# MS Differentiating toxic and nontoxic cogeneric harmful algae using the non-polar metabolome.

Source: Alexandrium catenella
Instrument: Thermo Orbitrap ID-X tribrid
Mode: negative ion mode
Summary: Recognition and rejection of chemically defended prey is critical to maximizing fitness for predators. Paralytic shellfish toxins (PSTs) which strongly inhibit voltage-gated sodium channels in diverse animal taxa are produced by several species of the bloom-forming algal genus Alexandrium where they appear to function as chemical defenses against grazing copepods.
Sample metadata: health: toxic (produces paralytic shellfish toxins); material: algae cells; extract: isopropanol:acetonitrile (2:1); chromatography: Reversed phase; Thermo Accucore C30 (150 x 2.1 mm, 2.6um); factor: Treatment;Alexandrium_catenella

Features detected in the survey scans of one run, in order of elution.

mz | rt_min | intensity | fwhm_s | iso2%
1107.788 | 7.13 | 1.2e5 | 3 | -
248.961 | 7.14 | 5.0e5 | 19 | -
1060.804 | 7.14 | 2.6e5 | 3 | 39
1343.024 | 7.14 | 1.1e5 | 4 | 54
1913.478 | 7.14 | 1.0e5 | 4 | -
351.008 | 7.14 | 8.2e4 | 9 | -
1914.480 | 7.15 | 2.0e5 | 3 | -
1037.780 | 7.16 | 3.5e5 | 5 | 24
437.043 | 7.16 | 9.2e4 | 10 | -
913.657 | 7.17 | 2.8e5 | 3 | 18
257.052 | 7.17 | 1.5e5 | 9 | -
180.973 | 7.17 | 2.1e5 | 10 | -
479.091 | 7.17 | 1.3e5 | 12 | -
955.725 | 7.19 | 1.8e5 | 6 | -
397.889 | 7.19 | 8.4e4 | 11 | -
1007.756 | 7.20 | 2.8e5 | 6 | 28
1381.912 | 7.20 | 1.2e5 | 4 | 41
259.002 | 7.21 | 1.3e5 | 21 | -
226.995 | 7.21 | 9.2e4 | 20 | -
1987.497 | 7.21 | 8.1e4 | 3 | -
1988.499 | 7.22 | 1.7e5 | 3 | -
158.975 | 7.23 | 3.5e5 | 3 | -
922.402 | 7.23 | 3.2e5 | 3 | -
1041.720 | 7.23 | 1.1e5 | 4 | -
1465.900 | 7.24 | 2.7e5 | 4 | 53
958.751 | 7.24 | 1.1e5 | 2 | -
1431.928 | 7.25 | 1.0e5 | 3 | -
844.595 | 7.26 | 1.0e5 | 3 | -
1107.809 | 7.27 | 8.5e4 | 3 | -
1624.151 | 7.28 | 4.8e5 | 3 | 69
1433.943 | 7.30 | 2.7e5 | 4 | 50
1423.099 | 7.30 | 1.0e5 | 5 | 35
1383.928 | 7.32 | 3.7e5 | 3 | 44
1139.799 | 7.32 | 1.7e5 | 4 | -
1460.022 | 7.32 | 9.4e4 | 4 | -
316.948 | 7.33 | 1.3e5 | 19 | -
1607.135 | 7.33 | 1.1e5 | 5 | 46
1062.820 | 7.34 | 3.1e5 | 4 | 24
1371.056 | 7.34 | 1.4e5 | 4 | -
776.434 | 7.34 | 8.6e4 | 4 | -
941.688 | 7.35 | 8.3e4 | 3 | -
1459.959 | 7.36 | 8.2e4 | 3 | -
351.008 | 7.36 | 8.0e4 | 3 | -
1409.943 | 7.38 | 1.6e5 | 3 | 51
1570.078 | 7.38 | 1.2e5 | 4 | 50
1039.796 | 7.39 | 1.4e5 | 3 | -
1619.135 | 7.39 | 1.3e5 | 3 | 42
1688.118 | 7.40 | 1.0e5 | 3 | 68
1213.867 | 7.41 | 1.5e5 | 5 | 36
1187.851 | 7.41 | 8.1e4 | 4 | -
1553.964 | 7.42 | 8.2e4 | 2 | -
401.005 | 7.43 | 8.5e4 | 4 | -
967.704 | 7.44 | 2.8e5 | 4 | 26
231.932 | 7.44 | 1.7e5 | 6 | -
1552.011 | 7.44 | 1.5e5 | 7 | -
1588.085 | 7.48 | 2.5e5 | 4 | 52
1474.039 | 7.48 | 9.9e4 | 4 | -
1411.959 | 7.49 | 3.3e5 | 4 | 47
1569.980 | 7.49 | 1.4e5 | 7 | 54
1453.932 | 7.50 | 2.2e5 | 4 | 47
1479.088 | 7.50 | 8.3e4 | 4 | -
1488.054 | 7.54 | 2.4e5 | 4 | 46
950.433 | 7.54 | 1.9e5 | 3 | -
158.975 | 7.54 | 1.5e5 | 4 | -
1635.167 | 7.54 | 1.5e5 | 4 | 51
880.741 | 7.54 | 8.0e4 | 3 | -
1598.109 | 7.58 | 1.1e5 | 4 | 51
599.013 | 7.58 | 8.1e4 | 12 | -
1399.967 | 7.60 | 1.1e5 | 5 | -
1435.993 | 7.65 | 1.5e5 | 4 | 55
969.720 | 7.65 | 1.1e5 | 4 | -
996.739 | 7.66 | 1.2e5 | 4 | -
1616.117 | 7.69 | 4.4e5 | 3 | 57
1502.070 | 7.69 | 1.5e5 | 3 | 48
1695.040 | 7.70 | 1.1e5 | 3 | 97
401.005 | 7.74 | 8.8e4 | 19 | -
1021.751 | 7.75 | 1.7e5 | 6 | 35
995.735 | 7.76 | 3.1e5 | 5 | 26
451.039 | 7.78 | 1.2e5 | 148 | -
1516.085 | 7.79 | 1.5e5 | 5 | 37
844.595 | 7.82 | 3.7e5 | 3 | -
811.464 | 7.82 | 2.3e5 | 4 | -
816.563 | 7.82 | 2.0e5 | 6 | -
765.483 | 7.82 | 1.6e5 | 4 | -
975.533 | 7.82 | 1.4e5 | 5 | -
1003.565 | 7.82 | 1.3e5 | 3 | -
983.540 | 7.82 | 1.0e5 | 4 | -
218.989 | 7.82 | 8.2e4 | 32 | -
1011.571 | 7.83 | 1.6e5 | 4 | -
593.082 | 7.83 | 1.1e5 | 6 | -
916.595 | 7.83 | 8.1e4 | 2 | -
384.935 | 7.84 | 9.5e4 | 4 | -
158.975 | 7.84 | 9.2e4 | 6 | -
1427.998 | 7.85 | 2.4e5 | 4 | 47
351.008 | 7.88 | 8.5e4 | 8 | -
921.719 | 7.92 | 3.2e5 | 6 | 19
367.264 | 7.92 | 2.5e5 | 2 | -
811.464 | 7.92 | 2.4e5 | 2 | -
845.598 | 7.92 | 1.3e5 | 2 | -
895.704 | 7.93 | 1.2e5 | 4 | -
437.043 | 7.96 | 1.1e5 | 11 | -
273.017 | 7.98 | 1.0e5 | 69 | -
351.008 | 7.98 | 9.5e4 | 3 | -
447.028 | 8.00 | 1.0e5 | 47 | -
565.011 | 8.01 | 9.4e4 | 33 | -
158.975 | 8.01 | 8.9e4 | 6 | -
593.082 | 8.01 | 8.9e4 | 7 | -
1390.008 | 8.01 | 8.5e4 | 3 | -
351.008 | 8.04 | 8.3e4 | 3 | -
1227.861 | 8.07 | 1.3e5 | 4 | 53
209.004 | 8.10 | 8.7e4 | 59 | -
1456.029 | 8.11 | 2.3e5 | 4 | 50
401.005 | 8.12 | 9.6e4 | 22 | -
369.035 | 8.13 | 9.1e4 | 20 | -
291.008 | 8.14 | 1.6e5 | 150 | -
661.030 | 8.14 | 8.0e4 | 34 | -
387.026 | 8.15 | 1.5e5 | 134 | -
276.992 | 8.15 | 1.3e5 | 95 | -
397.889 | 8.15 | 1.1e5 | 20 | -
1075.798 | 8.16 | 1.1e5 | 4 | -
403.001 | 8.16 | 8.9e4 | 23 | -
384.935 | 8.21 | 1.3e5 | 7 | -
368.999 | 8.21 | 1.0e5 | 25 | -
452.923 | 8.21 | 8.3e4 | 6 | -
351.008 | 8.21 | 8.3e4 | 9 | -
305.023 | 8.22 | 8.9e4 | 126 | -
359.065 | 8.23 | 1.1e5 | 19 | -
363.024 | 8.23 | 9.8e4 | 14 | -
975.766 | 8.25 | 1.2e5 | 6 | 30
949.751 | 8.28 | 3.1e5 | 6 | 24
257.052 | 8.32 | 2.7e5 | 20 | -
300.102 | 8.32 | 1.0e5 | 31 | -
303.057 | 8.32 | 1.0e5 | 9 | -
226.995 | 8.34 | 1.3e5 | 63 | -
244.986 | 8.34 | 9.3e4 | 13 | -
341.004 | 8.35 | 1.8e5 | 150 | -
323.013 | 8.35 | 1.7e5 | 143 | -
601.029 | 8.35 | 1.1e5 | 170 | -
417.017 | 8.35 | 1.0e5 | 76 | -
515.052 | 8.35 | 8.1e4 | 123 | -
174.956 | 8.36 | 1.2e5 | 113 | -
487.020 | 8.36 | 1.6e5 | 154 | -
547.022 | 8.36 | 9.8e4 | 134 | -
811.464 | 8.38 | 4.1e5 | 4 | -
816.563 | 8.38 | 4.1e5 | 4 | -
765.483 | 8.38 | 3.2e5 | 4 | -
1003.564 | 8.38 | 2.9e5 | 4 | -
1011.571 | 8.38 | 2.4e5 | 3 | -
367.264 | 8.38 | 2.3e5 | 6 | -
975.533 | 8.38 | 2.1e5 | 4 | -
916.595 | 8.38 | 1.7e5 | 3 | -
839.495 | 8.38 | 1.6e5 | 5 | -
973.517 | 8.38 | 1.5e5 | 3 | -
841.511 | 8.38 | 1.1e5 | 2 | -
593.082 | 8.38 | 1.1e5 | 6 | -
983.539 | 8.38 | 1.0e5 | 3 | -
648.521 | 8.38 | 9.5e4 | 3 | -
423.007 | 8.39 | 1.7e5 | 168 | -
316.948 | 8.40 | 3.5e5 | 9 | -
384.935 | 8.40 | 2.3e5 | 5 | -
391.001 | 8.40 | 2.0e5 | 33 | -
452.923 | 8.40 | 1.6e5 | 6 | -
218.989 | 8.40 | 1.1e5 | 12 | -
158.975 | 8.40 | 1.0e5 | 6 | -
519.027 | 8.41 | 1.3e5 | 143 | -
194.989 | 8.41 | 8.9e4 | 66 | -
383.014 | 8.42 | 1.0e5 | 11 | -
351.008 | 8.43 | 8.9e4 | 12 | -
345.104 | 8.44 | 4.7e5 | 22 | -
405.071 | 8.44 | 1.6e5 | 46 | -
300.098 | 8.44 | 1.1e5 | 13 | -
875.735 | 8.47 | 2.2e5 | 5 | 20
849.719 | 8.48 | 1.1e5 | 6 | -
257.052 | 8.52 | 2.9e5 | 9 | -
180.973 | 8.54 | 3.8e5 | 32 | -
419.032 | 8.54 | 1.4e5 | 116 | -
351.008 | 8.54 | 9.8e4 | 2 | -
247.000 | 8.54 | 8.5e4 | 101 | -
383.014 | 8.55 | 8.2e4 | 8 | -
593.082 | 8.59 | 1.2e5 | 6 | -
431.033 | 8.59 | 8.3e4 | 97 | -
483.045 | 8.60 | 8.6e4 | 72 | -
351.008 | 8.61 | 1.2e5 | 4 | -
315.007 | 8.61 | 8.7e4 | 21 | -
1181.877 | 8.62 | 1.0e5 | 5 | -
465.018 | 8.64 | 1.0e5 | 166 | -
351.008 | 8.67 | 1.0e5 | 10 | -
368.999 | 8.68 | 1.1e5 | 27 | -
405.017 | 8.69 | 1.7e5 | 143 | -
499.021 | 8.69 | 8.3e4 | 83 | -
337.029 | 8.70 | 1.1e5 | 88 | -
192.989 | 8.71 | 1.4e5 | 128 | -
401.005 | 8.71 | 9.1e4 | 16 | -
355.019 | 8.72 | 1.7e5 | 145 | -
241.011 | 8.72 | 1.1e5 | 67 | -
218.989 | 8.72 | 9.7e4 | 12 | -
501.036 | 8.73 | 1.0e5 | 139 | -
383.014 | 8.73 | 1.0e5 | 18 | -
515.016 | 8.74 | 9.1e4 | 147 | -
401.005 | 8.74 | 9.1e4 | 10 | -
452.923 | 8.78 | 4.0e5 | 4 | -
306.919 | 8.78 | 9.2e4 | 5 | -
374.906 | 8.78 | 9.1e4 | 4 | -
520.911 | 8.79 | 2.0e5 | 3 | -
588.897 | 8.79 | 1.1e5 | 3 | -
442.894 | 8.79 | 8.3e4 | 3 | -
384.935 | 8.80 | 3.8e5 | 7 | -
158.975 | 8.80 | 1.1e5 | 8 | -
469.030 | 8.81 | 1.5e5 | 150 | -
413.005 | 8.81 | 8.0e4 | 22 | -
351.008 | 8.83 | 8.1e4 | 7 | -
479.091 | 8.84 | 2.0e5 | 11 | -
903.766 | 8.88 | 2.1e5 | 6 | 25
877.751 | 8.89 | 9.9e4 | 6 | -
257.052 | 8.91 | 2.5e5 | 9 | -
226.995 | 8.91 | 1.3e5 | 46 | -
437.023 | 8.93 | 1.5e5 | 127 | -
376.985 | 8.94 | 1.1e5 | 69 | -
194.989 | 8.94 | 1.0e5 | 4 | -
368.999 | 8.94 | 8.3e4 | 13 | -
401.005 | 8.96 | 9.4e4 | 7 | -
615.045 | 8.97 | 8.6e4 | 44 | -
248.996 | 8.97 | 8.2e4 | 75 | -
286.993 | 8.99 | 8.5e4 | 16 | -
351.008 | 9.00 | 1.0e5 | 6 | -
551.034 | 9.01 | 1.1e5 | 109 | -
306.919 | 9.02 | 1.4e5 | 19 | -
433.012 | 9.02 | 1.1e5 | 146 | -
485.005 | 9.02 | 8.6e4 | 62 | -
452.998 | 9.02 | 8.3e4 | 40 | -
452.923 | 9.03 | 5.5e5 | 18 | -
656.885 | 9.04 | 1.3e5 | 6 | -
633.035 | 9.04 | 1.0e5 | 54 | -
520.911 | 9.05 | 4.1e5 | 17 | -
510.882 | 9.05 | 1.5e5 | 7 | -
268.986 | 9.05 | 1.1e5 | 40 | -
218.989 | 9.05 | 9.7e4 | 27 | -
356.998 | 9.05 | 8.6e4 | 6 | -
467.014 | 9.06 | 1.0e5 | 112 | -
384.935 | 9.07 | 4.8e5 | 19 | -
341.145 | 9.08 | 1.7e5 | 37 | -
549.018 | 9.10 | 1.0e5 | 72 | -
308.998 | 9.12 | 1.6e5 | 122 | -
316.948 | 9.13 | 5.0e5 | 22 | -
533.043 | 9.13 | 1.0e5 | 148 | -
351.008 | 9.14 | 8.4e4 | 4 | -
473.005 | 9.15 | 1.3e5 | 144 | -
353.004 | 9.15 | 1.1e5 | 62 | -
204.989 | 9.16 | 1.4e5 | 124 | -
300.992 | 9.16 | 1.3e5 | 65 | -
385.010 | 9.16 | 9.2e4 | 64 | -
691.021 | 9.16 | 8.1e4 | 50 | -
242.987 | 9.17 | 9.9e4 | 147 | -
236.996 | 9.17 | 8.4e4 | 46 | -
262.995 | 9.17 | 8.3e4 | 9 | -
401.005 | 9.18 | 9.1e4 | 12 | -
656.885 | 9.19 | 1.7e5 | 6 | -
332.998 | 9.19 | 1.1e5 | 82 | -
646.856 | 9.19 | 9.0e4 | 7 | -
374.906 | 9.20 | 1.4e5 | 18 | -
523.002 | 9.20 | 9.8e4 | 119 | -
370.994 | 9.20 | 9.4e4 | 49 | -
368.999 | 9.21 | 1.1e5 | 16 | -
724.873 | 9.21 | 9.2e4 | 6 | -
588.897 | 9.22 | 3.0e5 | 8 | -
442.894 | 9.22 | 1.6e5 | 9 | -
578.868 | 9.22 | 1.5e5 | 7 | -
283.001 | 9.22 | 8.8e4 | 38 | -
338.988 | 9.22 | 8.2e4 | 24 | -
158.975 | 9.23 | 2.3e5 | 17 | -
505.011 | 9.23 | 1.5e5 | 112 | -
326.988 | 9.23 | 9.8e4 | 33 | -
401.005 | 9.23 | 9.4e4 | 12 | -
373.010 | 9.24 | 2.0e5 | 158 | -
238.932 | 9.24 | 9.8e4 | 19 | -
537.018 | 9.25 | 1.7e5 | 28 | -
455.014 | 9.25 | 1.6e5 | 158 | -
359.065 | 9.28 | 1.0e5 | 6 | -
257.052 | 9.29 | 2.1e5 | 5 | -
405.071 | 9.29 | 1.3e5 | 9 | -
905.782 | 9.29 | 8.5e4 | 3 | -
194.989 | 9.29 | 8.4e4 | 51 | -
345.104 | 9.30 | 3.7e5 | 7 | -
479.091 | 9.30 | 1.6e5 | 7 | -
259.002 | 9.30 | 1.5e5 | 114 | -
451.002 | 9.30 | 1.1e5 | 124 | -
440.998 | 9.30 | 1.1e5 | 101 | -
351.008 | 9.30 | 9.2e4 | 11 | -
408.992 | 9.33 | 1.0e5 | 105 | -
497.025 | 9.33 | 8.5e4 | 84 | -
358.994 | 9.34 | 1.5e5 | 99 | -
502.996 | 9.34 | 8.7e4 | 36 | -
339.007 | 9.34 | 8.1e4 | 6 | -
569.022 | 9.36 | 1.1e5 | 160 | -
368.999 | 9.36 | 1.0e5 | 13 | -
555.007 | 9.36 | 9.4e4 | 69 | -
1466.974 | 9.37 | 9.8e4 | 53 | -
447.008 | 9.38 | 9.0e4 | 80 | -
250.995 | 9.40 | 1.3e5 | 180 | -
344.979 | 9.40 | 8.2e4 | 33 | -
583.038 | 9.41 | 1.1e5 | 95 | -
697.048 | 9.41 | 8.9e4 | 91 | -
587.013 | 9.42 | 9.8e4 | 85 | -
619.020 | 9.44 | 1.0e5 | 84 | -
629.024 | 9.44 | 9.3e4 | 130 | -
435.007 | 9.45 | 1.1e5 | 102 | -
401.005 | 9.45 | 9.5e4 | 26 | -
637.010 | 9.45 | 9.2e4 | 40 | -
579.027 | 9.47 | 9.7e4 | 116 | -
529.031 | 9.47 | 8.7e4 | 129 | -
581.022 | 9.52 | 8.5e4 | 106 | -
317.018 | 9.52 | 8.1e4 | 19 | -
437.043 | 9.52 | 8.0e4 | 19 | -
257.052 | 9.54 | 1.5e5 | 9 | -
356.998 | 9.54 | 8.2e4 | 9 | -
351.008 | 9.56 | 1.2e5 | 16 | -
651.026 | 9.56 | 9.6e4 | 78 | -
368.999 | 9.58 | 9.5e4 | 19 | -
431.012 | 9.59 | 9.8e4 | 32 | -
363.024 | 9.59 | 8.7e4 | 21 | -
733.030 | 9.59 | 8.3e4 | 167 | -
319.001 | 9.61 | 8.5e4 | 8 | -
597.017 | 9.63 | 9.8e4 | 52 | -
551.037 | 9.64 | 1.3e5 | 8 | -
665.042 | 9.64 | 8.1e4 | 86 | -
383.014 | 9.66 | 8.7e4 | 18 | -
254.987 | 9.67 | 8.4e4 | 138 | -
593.082 | 9.68 | 2.3e5 | 27 | -
565.047 | 9.68 | 1.1e5 | 42 | -
551.037 | 9.70 | 1.4e5 | 4 | -
197.963 | 9.74 | 8.9e4 | 39 | -
844.595 | 9.76 | 1.4e5 | 4 | -
356.998 | 9.77 | 8.8e4 | 12 | -
551.036 | 9.78 | 1.2e5 | 8 | -
218.989 | 9.82 | 1.1e5 | 151 | -
368.999 | 9.82 | 8.5e4 | 28 | -
715.039 | 9.89 | 9.1e4 | 73 | -
173.435 | 10.06 | 8.3e4 | 20 | -
1765.952 | 10.08 | 1.3e5 | 159 | -
433.012 | 10.10 | 8.4e4 | 30 | -
351.008 | 10.10 | 8.3e4 | 12 | -
1265.983 | 10.12 | 1.2e5 | 94 | -
647.052 | 10.18 | 8.3e4 | 34 | -
401.005 | 10.30 | 8.4e4 | 34 | -
500.853 | 10.33 | 1.2e5 | 101 | -
661.068 | 10.42 | 8.3e4 | 128 | -
623.113 | 10.46 | 1.1e5 | 12 | -
238.995 | 10.48 | 8.7e4 | 7 | -
1566.967 | 10.52 | 1.1e5 | 4 | -
432.865 | 10.58 | 8.3e4 | 112 | -
611.095 | 10.60 | 1.1e5 | 34 | -
248.961 | 10.65 | 5.5e5 | 48 | -
351.008 | 10.66 | 8.7e4 | 3 | -
609.557 | 10.68 | 1.1e5 | 6 | -
1666.961 | 10.68 | 9.7e4 | 32 | -
173.435 | 10.68 | 8.7e4 | 31 | -
238.932 | 10.69 | 1.1e5 | 120 | -
316.948 | 10.71 | 4.5e5 | 52 | -
570.837 | 10.73 | 9.9e4 | 29 | -
568.839 | 10.79 | 1.4e5 | 101 | -
306.919 | 10.81 | 1.9e5 | 101 | -
648.853 | 10.97 | 1.4e5 | 64 | -
173.436 | 10.97 | 8.3e4 | 10 | -
444.891 | 10.99 | 1.2e5 | 99 | -
631.040 | 11.06 | 1.0e5 | 103 | -
316.948 | 11.06 | 5.3e5 | 21 | -
716.841 | 11.06 | 1.1e5 | 79 | -
638.824 | 11.06 | 9.8e4 | 66 | -
374.906 | 11.07 | 2.2e5 | 103 | -
512.879 | 11.07 | 1.3e5 | 75 | -
659.071 | 11.08 | 1.2e5 | 110 | -
706.812 | 11.14 | 1.1e5 | 35 | -
910.775 | 11.18 | 8.0e4 | 12 | -
537.902 | 11.23 | 8.4e4 | 19 | -
609.098 | 11.27 | 9.6e4 | 14 | -
774.799 | 11.27 | 9.0e4 | 49 | -
376.903 | 11.29 | 9.2e4 | 48 | -
173.436 | 11.31 | 8.7e4 | 9 | -
442.894 | 11.31 | 3.0e5 | 107 | -
772.802 | 11.35 | 1.6e5 | 84 | -
580.865 | 11.36 | 1.6e5 | 48 | -
643.059 | 11.39 | 8.6e4 | 34 | -
784.828 | 11.42 | 1.1e5 | 70 | -
578.868 | 11.43 | 3.8e5 | 95 | -
646.856 | 11.43 | 3.8e5 | 89 | -
636.827 | 11.44 | 1.6e5 | 92 | -
908.778 | 11.44 | 8.3e4 | 64 | -
840.790 | 11.46 | 1.4e5 | 62 | -
645.056 | 11.46 | 1.0e5 | 40 | -
625.110 | 11.47 | 9.8e4 | 57 | -
595.082 | 11.47 | 8.7e4 | 56 | -
581.526 | 11.50 | 8.7e4 | 51 | -
605.887 | 11.56 | 8.0e4 | 42 | -
173.435 | 11.58 | 8.9e4 | 22 | -
704.815 | 11.60 | 1.5e5 | 91 | -
657.075 | 11.60 | 9.7e4 | 54 | -
308.916 | 11.60 | 8.1e4 | 7 | -
510.882 | 11.62 | 3.7e5 | 100 | -
782.831 | 11.67 | 3.1e5 | 85 | -
714.844 | 11.68 | 3.7e5 | 91 | -
